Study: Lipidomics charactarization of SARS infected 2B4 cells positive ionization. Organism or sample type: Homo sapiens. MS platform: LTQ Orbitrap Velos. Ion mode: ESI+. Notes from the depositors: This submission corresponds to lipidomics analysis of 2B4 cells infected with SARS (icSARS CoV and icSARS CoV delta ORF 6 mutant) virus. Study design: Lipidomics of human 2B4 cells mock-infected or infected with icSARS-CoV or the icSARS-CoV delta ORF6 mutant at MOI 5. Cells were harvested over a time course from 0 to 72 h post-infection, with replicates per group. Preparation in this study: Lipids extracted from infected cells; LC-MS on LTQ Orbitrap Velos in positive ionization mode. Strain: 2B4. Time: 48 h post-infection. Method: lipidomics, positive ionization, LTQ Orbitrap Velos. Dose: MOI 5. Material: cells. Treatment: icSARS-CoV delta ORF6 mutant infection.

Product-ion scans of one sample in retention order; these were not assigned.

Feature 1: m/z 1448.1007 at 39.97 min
(690.6151 79.4), (704.6401 11.2), (716.6179 7.5), (732.6117 8.1), (758.6223 100.0), (772.6383 12.6), (873.6501 3.5), (941.7755 6.5), (1389.1387 5.5)

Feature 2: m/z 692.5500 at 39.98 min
(184.0392 100.0), (185.0320 25.2), (186.0217 11.2), (452.3109 3.3), (551.5328 3.9), (636.5635 4.3)

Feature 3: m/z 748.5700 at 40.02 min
(184.0304 100.0), (185.0154 28.1), (186.0325 9.8), (359.2416 12.2), (364.2381 4.0), (388.2454 7.1), (390.2711 42.2), (730.5587 10.2)

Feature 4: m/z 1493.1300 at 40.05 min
(720.6212 3.7), (732.6099 3.3), (733.5811 4.6), (734.6755 6.0), (746.6080 97.7), (747.6142 100.0), (759.6260 3.7), (760.6354 17.8), (761.7089 17.5), (772.7106 4.2), (773.6200 5.1), (929.8190 3.2), (930.7363 6.4), (1434.1844 6.9)

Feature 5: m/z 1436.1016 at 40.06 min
(690.5927 84.5), (704.6219 12.2), (716.6224 7.9), (720.6581 5.2), (746.6219 100.0), (760.6301 14.3), (873.7235 3.6), (929.6820 7.3), (1377.1780 5.3)

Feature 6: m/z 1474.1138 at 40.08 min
(690.5897 68.3), (691.6602 3.9), (704.5848 9.2), (716.5930 23.2), (730.6528 3.3), (742.6844 3.9), (758.6016 21.8), (783.6448 6.4), (784.6454 100.0), (798.6655 12.7), (873.7677 3.8), (967.7495 7.3), (1415.2274 7.0)

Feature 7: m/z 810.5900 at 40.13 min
(184.0120 100.0), (185.0106 11.1), (528.2781 3.2)

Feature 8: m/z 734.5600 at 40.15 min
(184.0338 100.0), (185.0288 27.3), (186.0366 10.6)

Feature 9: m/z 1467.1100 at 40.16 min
(720.5891 82.7), (721.6085 74.3), (733.6536 3.5), (734.6052 16.3), (735.6974 11.7), (746.6376 82.9), (747.6218 100.0), (760.6439 13.8), (761.6399 14.4), (903.7448 3.5), (904.6477 4.2), (929.7335 6.9), (930.6915 4.3), (1408.1221 7.9)

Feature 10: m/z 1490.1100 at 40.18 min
(705.6584 3.7), (706.6102 21.9), (732.6106 90.6), (746.6353 14.2), (758.6129 100.0), (759.6202 3.3), (772.6427 17.0), (784.6539 27.2), (785.6987 9.0), (798.7856 3.9), (915.6633 5.6), (941.7756 5.7), (967.6616 5.5), (968.7808 7.8), (1431.2518 7.4)

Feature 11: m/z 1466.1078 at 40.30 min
(718.7194 3.0), (719.6749 5.7), (720.6032 98.3), (732.7073 5.0), (733.6550 9.5), (734.6913 19.6), (746.6024 100.0), (747.7749 4.4), (748.7743 3.3), (759.6074 3.3), (760.6149 17.6), (903.7159 4.3), (929.7249 8.3), (1407.1329 7.7)

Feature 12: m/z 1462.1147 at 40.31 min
(690.5837 30.4), (704.6646 6.4), (716.6041 89.5), (730.6122 12.1), (746.6317 100.0), (760.7209 12.0), (772.6470 49.9), (786.7192 4.4), (929.7488 7.2), (955.7864 3.9), (1403.2141 8.6)

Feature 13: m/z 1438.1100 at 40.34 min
(690.5867 40.0), (691.5640 75.4), (692.5984 100.0), (704.6268 4.5), (705.6194 13.3), (706.6184 25.1), (716.6816 4.2), (717.6150 8.0), (718.6715 11.8), (720.7035 14.1), (721.6694 6.3), (722.7257 4.9), (732.5690 28.2), (733.7490 5.1), (746.6323 87.8), (747.6282 88.0), (748.6247 54.2), (760.6196 17.1), (761.7095 13.3), (762.6769 3.0), (874.6709 3.1), (875.6772 4.5), (915.7170 5.2), (916.7899 3.6), (929.6720 11.6), (930.6837 7.2), (931.8013 5.8), (1379.0505 17.3)

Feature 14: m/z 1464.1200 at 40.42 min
(690.6883 10.2), (691.5688 15.9), (692.6074 37.2), (705.8235 5.3), (706.6512 36.9), (716.6025 30.3), (717.6416 64.0), (718.6300 100.0), (720.7518 4.0), (731.9698 14.1), (732.6364 84.3), (746.6853 91.8), (747.6451 52.1), (748.6579 37.7), (758.6285 35.8), (759.6061 12.5), (760.7201 15.6), (761.6412 5.6), (772.6531 38.3), (773.6259 27.6), (774.6467 17.5), (786.7670 7.2), (901.8727 4.3), (929.7123 8.4), (930.8960 10.3), (941.7087 11.6), (942.7858 11.7), (1405.1791 21.0)

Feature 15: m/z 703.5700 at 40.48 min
(184.0443 100.0), (540.6075 3.8), (541.5991 19.2), (685.6368 13.2)

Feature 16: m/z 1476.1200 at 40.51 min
(690.5921 19.0), (691.6567 22.4), (692.5912 96.5), (704.6580 6.7), (705.5991 3.9), (706.6772 7.8), (716.5671 12.8), (717.6339 23.2), (718.6470 37.2), (730.7045 10.0), (732.6395 6.5), (746.6565 5.9), (758.6065 29.9), (759.6285 24.0), (760.6978 16.0), (772.6338 11.7), (773.7633 4.4), (774.7277 3.7), (784.6181 100.0), (785.6424 38.5), (786.7305 25.8), (798.6458 16.5), (799.6472 4.4), (800.7511 4.6), (875.7407 4.5), (941.7455 4.4), (967.8059 11.7), (1417.2120 16.1)

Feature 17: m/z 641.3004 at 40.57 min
(267.2131 69.6), (339.9881 22.9), (529.4576 4.0), (570.5209 6.3), (571.5626 3.7), (585.4349 41.7), (622.5880 3.2), (624.2032 100.0)

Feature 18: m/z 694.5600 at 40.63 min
(184.0298 100.0), (185.0415 31.6), (186.0268 16.2), (637.4778 4.0), (638.4703 17.1)

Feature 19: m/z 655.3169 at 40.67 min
(263.1913 5.4), (281.2197 78.0), (339.9720 22.4), (509.5126 7.9), (599.4117 7.1), (638.2130 100.0)

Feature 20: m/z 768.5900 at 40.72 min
(184.0178 100.0), (185.0213 20.4), (186.0115 5.7), (527.3478 7.1), (528.3458 3.7), (585.5085 7.8), (625.5568 7.0), (626.6060 10.4), (627.5514 82.9), (628.1579 3.4), (709.5085 39.5)

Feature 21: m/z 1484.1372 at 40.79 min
(690.6584 3.8), (691.5858 4.0), (692.5816 71.1), (706.6720 11.3), (716.6463 5.8), (717.5999 9.8), (718.5973 33.4), (732.6228 3.6), (766.5936 26.8), (767.5948 13.3), (768.6289 9.7), (780.6858 3.6), (792.6334 100.0), (793.6287 8.8), (794.6213 5.5), (806.6299 17.0), (875.6886 5.5), (975.6405 9.3), (1425.1038 8.8)

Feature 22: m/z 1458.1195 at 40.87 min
(691.6162 4.7), (692.6145 100.0), (706.6655 8.8), (716.6176 4.1), (742.7352 5.2), (766.6488 74.9), (767.6487 7.1), (768.6415 3.4), (780.6698 13.8), (875.6830 4.0), (949.8282 9.2), (1399.1796 5.6)

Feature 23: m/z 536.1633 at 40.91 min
(149.0447 46.7), (167.0552 17.1), (221.0842 10.1), (223.0632 8.6), (225.0426 4.4), (239.0946 5.6), (264.2682 7.1), (281.0507 57.8), (299.0612 100.0), (326.9647 3.5), (341.0173 6.3), (344.9760 31.1), (359.0279 14.1), (415.0358 22.5)

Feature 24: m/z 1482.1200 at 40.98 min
(690.5947 10.8), (692.6909 5.8), (716.5789 82.3), (730.6100 11.5), (766.6217 100.0), (780.6327 11.9), (790.7129 7.7), (792.6429 22.5), (899.7000 4.3), (949.7810 7.0), (1423.1703 5.9)

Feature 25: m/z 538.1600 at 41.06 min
(149.0447 75.1), (150.0434 9.0), (151.0414 18.2), (167.0552 27.6), (168.0547 4.7), (169.0518 7.9), (221.0843 12.0), (223.0654 10.9), (225.0447 5.8), (239.0946 6.7), (264.2679 6.9), (265.2713 8.6), (281.0508 59.4), (282.0514 25.7), (283.0480 60.4), (299.0613 88.4), (300.0618 47.3), (301.0585 100.0), (343.0143 9.1), (344.9753 15.3), (345.9762 13.2), (346.9733 38.6), (359.0278 9.9), (360.0283 9.1), (361.0260 18.4), (415.0363 6.9), (416.0356 11.3), (417.0338 48.0)

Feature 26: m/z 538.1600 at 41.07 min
(281.0437 10.3), (282.0488 5.9), (283.0431 11.1), (504.2059 6.3), (505.1503 37.7), (520.0602 23.4), (521.1697 100.0)

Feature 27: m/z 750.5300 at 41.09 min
(267.2776 3.8), (364.2736 77.8), (365.2662 100.0), (366.2465 46.6), (385.2924 20.3), (386.2887 39.6), (387.2784 31.8), (609.5453 7.7), (732.5616 33.4)

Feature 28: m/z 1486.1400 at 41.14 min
(692.6357 69.8), (693.6206 89.6), (694.6971 48.5), (706.6594 8.0), (707.6702 10.9), (718.6271 72.1), (719.6426 100.0), (720.7036 86.3), (732.6146 10.0), (733.6006 9.2), (734.7559 9.3), (766.6348 78.9), (767.6266 69.5), (768.6244 57.8), (780.5911 13.6), (781.7280 13.5), (782.7662 8.6), (792.6429 39.8), (793.6494 98.5), (794.6863 73.5), (807.6428 11.7), (808.7620 9.1), (903.7721 8.0), (950.7957 10.0), (951.7313 8.3), (976.7217 8.9), (977.7310 10.5), (1427.1759 26.8)

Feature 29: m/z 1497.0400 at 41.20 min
(692.7628 27.3), (693.6727 11.2), (704.5791 16.1), (705.7052 51.3), (706.6938 15.2), (716.7350 33.0), (719.2925 15.5), (727.4554 7.5), (730.6832 15.6), (731.6896 8.3), (748.7535 8.4), (766.6033 11.0), (767.6412 20.6), (768.4796 12.6), (778.6927 7.4), (780.6896 14.6), (781.7715 23.0), (792.6497 100.0), (793.7640 16.6), (794.8245 13.3), (804.7567 7.8), (806.6581 16.8), (819.5913 8.0), (916.8411 8.1), (975.9115 59.0), (976.8132 7.6), (977.6121 8.3), (1438.1816 12.3)

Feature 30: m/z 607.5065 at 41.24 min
(279.2427 36.8), (495.3083 10.4), (551.3676 100.0), (589.5402 5.3)

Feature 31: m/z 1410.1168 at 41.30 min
(691.6434 3.1), (692.6046 99.6), (693.6617 21.7), (694.7020 9.2), (706.6087 14.5), (716.6985 8.0), (717.5874 11.5), (718.6151 100.0), (719.6102 5.7), (720.6559 3.6), (732.6238 13.9), (875.6802 7.1), (901.6830 9.5), (1351.1367 8.2)

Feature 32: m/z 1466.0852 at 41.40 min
(692.6085 30.0), (693.5955 50.6), (694.6030 19.1), (706.5082 16.4), (707.7007 20.5), (718.6498 64.3), (719.6013 100.0), (720.5779 51.0), (721.6731 6.3), (732.6305 33.2), (733.7120 20.6), (734.6228 31.7), (745.7695 6.1), (746.6384 62.9), (747.6629 62.5), (748.6623 38.6), (759.6724 6.1), (760.7360 17.6), (761.7631 11.4), (762.6229 9.2), (772.6866 20.6), (773.6560 38.5), (774.6432 34.3), (787.6765 6.1), (902.7067 5.5), (930.7316 15.0), (931.7332 5.2), (1407.2056 26.3)

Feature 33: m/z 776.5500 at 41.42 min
(184.0386 4.1), (385.2905 17.8), (386.2838 34.8), (387.2902 22.5), (390.2915 67.2), (391.2905 100.0), (392.2717 51.4), (591.6067 6.1), (635.5768 8.7), (757.5988 3.9), (758.6080 30.4)

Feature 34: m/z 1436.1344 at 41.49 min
(692.7061 8.4), (716.5963 5.3), (717.6407 6.8), (718.6350 100.0), (719.6517 12.7), (720.6234 8.1), (732.6586 15.4), (744.6746 9.6), (901.7355 8.9), (1377.1758 4.6)

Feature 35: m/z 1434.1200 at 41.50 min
(692.5847 17.7), (716.6055 59.9), (717.6642 7.8), (718.6265 100.0), (730.6406 10.3), (732.7190 10.6), (742.6267 12.8), (899.6781 7.1), (901.7091 4.6), (1375.1140 5.8)

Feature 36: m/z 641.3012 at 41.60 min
(267.2172 50.3), (303.1829 10.6), (339.9768 12.9), (529.3832 11.0), (570.5375 5.7), (584.4058 6.2), (585.4417 100.0), (586.0447 3.6), (624.1946 74.2)

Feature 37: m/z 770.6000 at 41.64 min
(184.0554 95.1), (185.0445 20.8), (186.0375 7.4), (386.2514 4.7), (505.2984 4.1), (629.5563 23.3), (647.5551 9.6), (727.5378 100.0)

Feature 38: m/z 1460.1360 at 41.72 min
(692.6844 42.3), (693.7318 5.1), (706.7461 6.2), (716.7032 13.7), (717.9133 7.1), (718.6562 100.0), (730.7742 3.3), (732.6895 13.5), (742.6647 70.9), (743.6910 6.3), (744.7474 22.7), (756.6949 14.3), (767.6931 3.6), (768.7026 48.4), (782.7911 6.8), (901.8831 4.0), (925.7408 8.4), (1401.2657 9.6)

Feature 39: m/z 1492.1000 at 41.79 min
(718.7225 59.3), (719.7621 100.0), (720.6336 49.8), (732.6289 36.2), (733.6100 36.2), (734.6713 42.6), (744.7522 13.5), (745.8139 24.1), (746.6245 67.7), (747.6605 12.5), (748.7975 12.2), (758.6495 55.3), (759.7194 15.9), (760.6885 61.0), (770.7218 5.2), (772.6963 53.1), (773.6166 63.7), (774.6433 41.0), (775.5820 4.4), (785.7762 4.9), (786.6420 13.0), (787.7269 14.5), (788.7706 6.3), (799.7936 4.7), (917.6917 4.4), (956.7307 9.2), (957.8513 4.4), (1433.1093 31.1)

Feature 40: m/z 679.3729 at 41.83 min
(305.3117 18.5), (322.0023 33.1), (323.2943 100.0), (324.0104 4.6), (623.4204 14.1), (662.3307 80.9)

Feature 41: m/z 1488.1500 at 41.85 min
(693.6959 6.2), (694.7672 4.6), (716.6880 15.4), (718.6001 60.0), (719.6503 96.6), (720.6956 52.2), (732.6765 8.9), (733.7035 9.4), (734.6752 4.8), (742.5912 24.0), (743.6212 4.9), (744.7141 20.5), (745.7520 10.6), (746.6920 30.5), (760.7179 4.9), (768.6669 77.0), (769.6498 100.0), (770.6454 72.5), (772.7430 15.8), (782.6512 7.3), (783.7062 13.0), (784.6262 11.5), (796.7380 6.0), (902.7550 5.6), (903.8058 7.8), (951.7559 4.9), (952.7438 11.2), (1429.2125 19.5)

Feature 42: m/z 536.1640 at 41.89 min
(91.0573 4.7), (149.0446 57.0), (167.0552 19.4), (221.0841 10.9), (223.0632 6.8), (225.0426 9.0), (239.0948 5.2), (264.2685 3.9), (281.0507 59.0), (283.0300 5.0), (299.0613 100.0), (326.9649 3.9), (341.0171 5.3), (344.9760 37.4), (359.0284 10.9), (367.1446 8.1), (403.2391 11.6), (404.2432 3.5), (415.0358 5.2), (423.2077 43.5), (424.2115 13.4), (479.2701 89.7), (480.2734 32.2)

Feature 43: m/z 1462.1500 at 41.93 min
(692.6774 13.5), (693.6147 15.3), (694.5736 9.1), (704.6866 3.4), (716.6096 11.0), (718.0288 4.7), (718.6625 98.8), (719.6252 46.8), (720.6504 27.2), (730.7869 3.2), (732.6786 16.9), (733.7452 4.1), (742.6398 21.8), (743.6147 35.6), (744.6561 100.0), (746.7393 13.0), (756.6597 3.5), (757.7004 5.7), (758.6770 14.8), (768.6858 6.1), (769.6693 16.5), (770.6407 13.6), (772.6205 3.7), (784.7825 3.1), (901.7341 5.7), (926.8226 4.4), (927.7894 6.4), (1403.3700 10.2)

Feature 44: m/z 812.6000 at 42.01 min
(184.0303 100.0), (185.0063 20.4), (185.9933 3.9), (627.5865 15.3), (753.5972 3.5)

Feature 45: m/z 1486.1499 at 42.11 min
(692.6104 4.8), (718.6084 81.0), (719.6063 4.5), (732.6140 12.0), (742.7452 3.2), (744.7330 5.4), (768.6423 100.0), (769.6418 6.7), (782.6615 14.5), (794.7228 6.7), (901.6364 5.4), (951.7889 8.9), (1427.1389 8.1)

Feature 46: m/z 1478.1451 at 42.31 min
(717.6226 3.9), (718.6531 100.0), (732.7265 12.4), (734.6691 5.7), (744.6459 10.5), (760.6376 75.7), (774.6597 13.5), (901.8032 4.3), (943.7057 8.3), (1419.1899 5.3)

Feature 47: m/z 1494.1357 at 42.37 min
(733.6769 4.0), (734.6345 87.5), (748.6418 13.6), (760.6255 100.0), (761.6606 5.5), (774.6561 14.5), (917.6973 4.5), (943.7344 5.3), (1435.1448 6.0)

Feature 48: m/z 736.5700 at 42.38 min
(184.0731 100.0), (185.0768 25.3), (186.0776 11.0)

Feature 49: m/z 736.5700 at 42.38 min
(184.0230 100.0), (184.9895 30.3), (186.0053 13.0), (359.2270 6.9), (378.2485 20.8), (718.5818 5.1)

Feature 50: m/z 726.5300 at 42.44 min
(361.2875 16.4), (362.2820 31.0), (363.3150 21.9), (364.2731 69.7), (365.2762 100.0), (366.2734 56.8), (585.5577 3.4), (708.5873 33.0)

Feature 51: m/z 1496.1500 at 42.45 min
(734.6492 57.5), (735.6212 84.9), (736.6660 51.5), (748.6373 7.0), (749.7144 13.4), (750.7502 6.7), (760.6372 49.4), (761.6499 100.0), (762.6539 56.4), (774.6536 6.7), (775.6585 13.2), (776.6483 9.1), (918.7800 4.8), (944.7703 4.6), (945.7852 3.5), (1437.2435 12.2)
